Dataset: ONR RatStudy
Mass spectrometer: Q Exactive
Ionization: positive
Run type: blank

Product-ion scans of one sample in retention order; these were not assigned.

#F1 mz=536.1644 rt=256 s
359.029  6% | 344.976  15% | 300.061  22% | 299.061  100% | 281.051  12% | 239.095  16% | 167.056  35% | 149.045  10% | 133.086  6% | 91.058  15%

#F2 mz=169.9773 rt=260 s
148.018  14% | 146.961  80% | 130.008  9% | 128.951  100% | 113.964  6% | 107.960  15% | 97.008  7% | 89.071  9% | 88.968  13% | 88.953  10%

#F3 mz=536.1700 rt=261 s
415.037  13% | 359.030  5% | 344.977  17% | 300.062  27% | 299.061  100% | 281.051  14% | 239.094  6% | 167.056  29% | 149.044  18% | 91.057  14%

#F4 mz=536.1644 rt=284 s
415.037  13% | 359.029  5% | 344.976  15% | 300.062  25% | 299.061  100% | 281.051  14% | 239.095  11% | 167.055  33% | 149.045  16% | 91.057  12%

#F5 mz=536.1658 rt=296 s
415.035  8% | 359.028  9% | 344.977  5% | 300.062  25% | 299.061  100% | 281.050  13% | 239.094  12% | 167.055  26% | 149.045  16% | 91.057  16%

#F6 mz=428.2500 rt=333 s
287.179  12% | 247.076  6% | 233.060  8% | 219.044  11% | 205.029  12% | 180.992  5% | 162.969  31% | 144.982  64% | 121.966  100% | 103.956  11%

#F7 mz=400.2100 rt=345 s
259.148  11% | 247.075  5% | 233.060  7% | 219.045  10% | 205.029  12% | 162.969  27% | 144.982  56% | 121.966  100% | 103.956  17% | 89.060  6%

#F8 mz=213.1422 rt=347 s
213.142  87% | 195.132  13% | 191.024  100% | 191.007  15% | 189.009  20% | 162.993  70% | 149.941  15% | 148.977  59% | 145.043  21% | 129.048  13%

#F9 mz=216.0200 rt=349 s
216.020  13% | 194.007  6% | 193.004  100% | 164.992  8% | 162.993  10% | 160.977  5% | 150.975  5% | 148.977  11% | 90.977  4% | 80.948  14%

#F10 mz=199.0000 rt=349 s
177.009  16% | 171.993  4% | 149.982  3% | 148.977  100% | 130.966  4% | 90.977  3%

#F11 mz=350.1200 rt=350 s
310.092  6% | 309.088  34% | 269.065  13% | 268.953  4% | 268.062  100% | 229.014  6% | 228.020  3% | 227.036  7% | 210.008  2% | 121.966  3%

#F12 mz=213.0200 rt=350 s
213.020  69% | 195.131  11% | 191.024  26% | 163.988  6% | 162.993  100% | 149.941  14% | 148.977  50% | 145.043  18% | 131.930  7% | 129.048  10%

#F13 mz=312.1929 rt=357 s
266.911  20% | 248.900  28% | 247.870  16% | 231.144  16% | 230.140  100% | 220.905  10% | 189.114  41% | 148.087  40% | 124.087  17% | 107.061  22%

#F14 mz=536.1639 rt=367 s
415.037  14% | 359.028  9% | 344.979  20% | 300.061  26% | 299.061  100% | 281.051  11% | 239.095  13% | 167.056  30% | 149.045  16% | 91.057  18%

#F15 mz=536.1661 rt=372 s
415.038  5% | 344.979  17% | 320.831  13% | 300.061  26% | 299.061  100% | 281.051  11% | 239.095  10% | 167.056  32% | 149.045  14% | 91.058  15%

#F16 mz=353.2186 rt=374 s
270.060  9% | 266.910  19% | 248.900  30% | 231.143  17% | 230.140  100% | 220.906  6% | 192.911  7% | 148.087  15% | 124.087  17% | 84.960  8%

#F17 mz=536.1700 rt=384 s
415.038  12% | 359.029  14% | 344.977  16% | 300.062  23% | 299.062  100% | 281.051  13% | 239.095  9% | 167.055  30% | 149.045  15% | 91.058  11%

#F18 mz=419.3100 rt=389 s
266.911  31% | 250.939  24% | 248.900  47% | 232.928  48% | 220.906  10% | 192.911  8% | 150.027  8% | 149.024  100% | 85.101  41% | 84.960  18%

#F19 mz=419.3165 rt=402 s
352.846  7% | 266.911  29% | 250.938  9% | 248.901  29% | 232.928  25% | 192.912  9% | 150.026  5% | 149.023  100% | 85.101  42% | 84.960  5%

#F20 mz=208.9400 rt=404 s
203.939  14% | 186.965  6% | 185.928  6% | 184.969  27% | 174.985  6% | 149.060  9% | 143.997  38% | 125.986  24% | 102.970  16% | 84.960  100%

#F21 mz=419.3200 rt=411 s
312.118  5% | 266.911  7% | 248.901  21% | 238.916  6% | 232.929  7% | 216.118  5% | 150.026  6% | 149.023  100% | 85.101  40% | 84.960  7%

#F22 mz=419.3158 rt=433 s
266.911  26% | 250.939  8% | 248.901  31% | 232.928  9% | 220.906  7% | 192.910  10% | 150.027  6% | 149.023  100% | 85.101  47% | 84.960  6%

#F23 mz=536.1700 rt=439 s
415.038  9% | 344.976  15% | 300.062  21% | 299.061  100% | 283.030  5% | 281.052  14% | 239.095  11% | 167.055  31% | 149.045  20% | 91.057  14%

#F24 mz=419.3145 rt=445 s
321.955  5% | 266.910  9% | 250.938  6% | 248.900  31% | 232.927  7% | 220.905  7% | 192.910  6% | 150.025  6% | 149.024  100% | 85.101  48%

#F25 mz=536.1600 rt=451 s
415.035  5% | 359.028  12% | 344.975  14% | 300.061  24% | 299.061  100% | 281.052  11% | 239.096  7% | 167.056  27% | 149.045  14% | 91.057  12%

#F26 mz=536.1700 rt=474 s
415.036  15% | 359.029  4% | 344.976  19% | 300.062  21% | 299.061  100% | 281.051  14% | 239.095  5% | 167.056  28% | 149.045  16% | 91.057  13%

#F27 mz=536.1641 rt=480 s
416.035  4% | 415.038  13% | 344.977  13% | 300.061  21% | 299.061  100% | 281.052  10% | 239.095  6% | 167.055  33% | 149.045  17% | 91.057  17%

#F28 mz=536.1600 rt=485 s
415.036  11% | 359.026  13% | 344.976  15% | 300.061  26% | 299.061  100% | 281.050  12% | 239.094  10% | 167.055  30% | 149.045  16% | 91.057  14%

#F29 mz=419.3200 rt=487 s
323.800  5% | 266.910  10% | 248.900  10% | 192.911  7% | 173.022  5% | 163.810  5% | 149.023  100% | 85.101  65% | 84.960  5%

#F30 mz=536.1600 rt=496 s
415.036  9% | 359.029  5% | 344.978  15% | 300.063  23% | 299.061  100% | 281.051  12% | 239.094  11% | 167.056  35% | 149.045  14% | 91.057  14%
